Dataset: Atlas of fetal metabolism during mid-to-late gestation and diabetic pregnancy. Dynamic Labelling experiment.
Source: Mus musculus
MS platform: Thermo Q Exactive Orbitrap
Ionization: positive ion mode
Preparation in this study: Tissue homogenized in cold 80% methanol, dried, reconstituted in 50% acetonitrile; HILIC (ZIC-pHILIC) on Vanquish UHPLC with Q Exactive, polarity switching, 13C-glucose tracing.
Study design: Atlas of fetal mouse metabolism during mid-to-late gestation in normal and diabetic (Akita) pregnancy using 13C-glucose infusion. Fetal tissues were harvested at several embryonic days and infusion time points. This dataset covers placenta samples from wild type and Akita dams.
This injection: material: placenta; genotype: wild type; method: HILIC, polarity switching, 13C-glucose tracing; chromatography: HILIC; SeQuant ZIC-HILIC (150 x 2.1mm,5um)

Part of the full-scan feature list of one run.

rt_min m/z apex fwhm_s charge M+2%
16.54 546.8005 3.4e3 48 - -
16.54 145.0970 2.5e3 28 - -
16.54 153.1019 2.4e3 24 - -
16.54 81.0452 2.3e3 31 - -
16.60 380.8734 2.8e4 62 - -
16.60 382.8445 6.2e3 179 - -
16.60 440.8366 5.6e3 48 - -
16.60 128.9582 5.1e3 21 - -
16.60 332.8677 4.0e3 103 - -
16.60 128.9471 3.0e3 48 - -
16.60 141.0656 3.0e3 52 - -
16.60 262.1430 2.6e3 76 - -
16.66 340.8811 5.4e4 66 - -
16.66 446.8450 1.7e4 62 - -
16.66 388.8507 5.0e3 114 - -
16.66 402.0144 4.5e3 104 - -
16.66 482.8020 4.2e3 158 - -
16.72 286.9275 4.1e3 80 - -
16.72 252.9278 3.7e3 52 - -
16.72 272.9143 3.0e3 59 - -
16.78 164.9298 2.1e4 179 - -
16.78 357.9885 7.1e3 83 - -
16.78 317.9962 6.0e3 152 - -
16.78 128.9580 5.4e3 52 - -
16.78 488.8093 5.3e3 124 - -
16.78 572.7910 4.1e3 97 - -
16.78 212.1273 3.8e3 62 - -
16.78 135.0763 2.9e3 48 - -
16.83 88.0761 8.9e4 257 - -
16.83 168.9458 7.3e4 114 - -
16.83 136.0214 5.0e4 133 - -
16.83 252.0245 1.5e4 175 - -
16.83 296.0507 1.2e4 172 - -
16.83 208.9386 9.7e3 80 - -
16.83 402.8813 7.5e3 66 - -
16.83 424.8625 6.8e3 90 - -
16.83 266.8962 5.9e3 76 - -
16.83 235.9207 4.8e3 62 - -
16.83 566.7849 4.4e3 107 - -
16.83 594.7729 4.3e3 31 - -
16.83 528.8012 3.1e3 66 - -
16.83 508.8449 3.0e3 42 - -
16.83 225.1841 2.4e3 24 - -
16.83 279.1005 2.3e3 41 - -
16.89 226.9039 1.1e4 107 - -
16.89 318.8993 1.0e4 66 - -
16.89 486.8375 8.4e3 55 - -
16.89 552.8087 6.8e3 52 - -
16.89 188.1281 4.2e3 169 - -
16.89 262.9119 3.4e3 59 - -
16.89 255.0683 3.2e3 49 - -
16.89 129.1385 3.0e3 14 - -
16.89 224.1273 2.7e3 76 - -
16.89 236.9212 2.7e3 48 - -
16.94 186.9117 1.6e4 118 - -
16.94 366.8695 6.4e3 172 - -
16.94 126.0549 4.2e3 79 - -
16.94 467.9858 3.9e3 55 - -
16.94 354.2093 3.1e3 35 - -
16.94 131.1623 2.9e3 66 - -
16.94 136.1119 2.7e3 52 - -
16.94 85.0652 2.4e3 28 - -
17.00 180.9637 2.0e4 252 - -
17.00 100.0396 6.3e3 439 - -
17.00 128.9484 5.6e3 104 - -
17.00 294.2056 5.5e3 373 - -
17.00 280.8633 3.9e3 52 - -
17.00 131.0814 3.3e3 110 - -
17.00 140.1068 3.1e3 66 - -
17.00 450.8513 2.5e3 21 - -
17.06 212.0809 1.1e4 114 - -
17.06 112.1085 6.5e3 93 - -
17.06 422.8379 6.4e3 175 - -
17.06 344.8896 5.7e3 86 - -
17.06 423.9596 3.5e3 97 - -
17.12 136.0213 4.8e4 14 - -
17.12 181.9385 8.7e3 42 - -
17.12 362.0221 8.1e3 121 - -
17.12 466.8273 6.4e3 165 - -
17.12 240.9178 5.0e3 219 - -
17.12 128.9586 4.8e3 72 - -
17.12 220.8964 3.3e3 49 - -
17.12 296.9176 3.0e3 52 - -
17.12 171.1203 2.7e3 21 - -
17.12 384.8792 2.7e3 21 - -
17.12 278.2015 2.5e3 76 - -
17.18 266.9140 1.2e4 179 - -
17.18 202.9333 7.9e3 121 - -
17.18 212.0777 7.4e3 55 - -
17.18 168.1381 3.3e3 165 - -
17.24 112.1083 5.8e3 151 - -
17.24 284.9197 4.9e3 239 - -
17.24 242.9067 4.4e3 165 - -
17.24 162.9531 3.3e3 62 - -
17.24 197.1168 2.5e3 24 - -
17.29 362.8968 1.4e4 338 - -
17.29 400.8557 1.3e4 229 - -
17.29 550.8095 4.7e3 111 - -
17.29 265.9177 4.1e3 93 - -
17.29 138.0912 2.8e3 55 - -
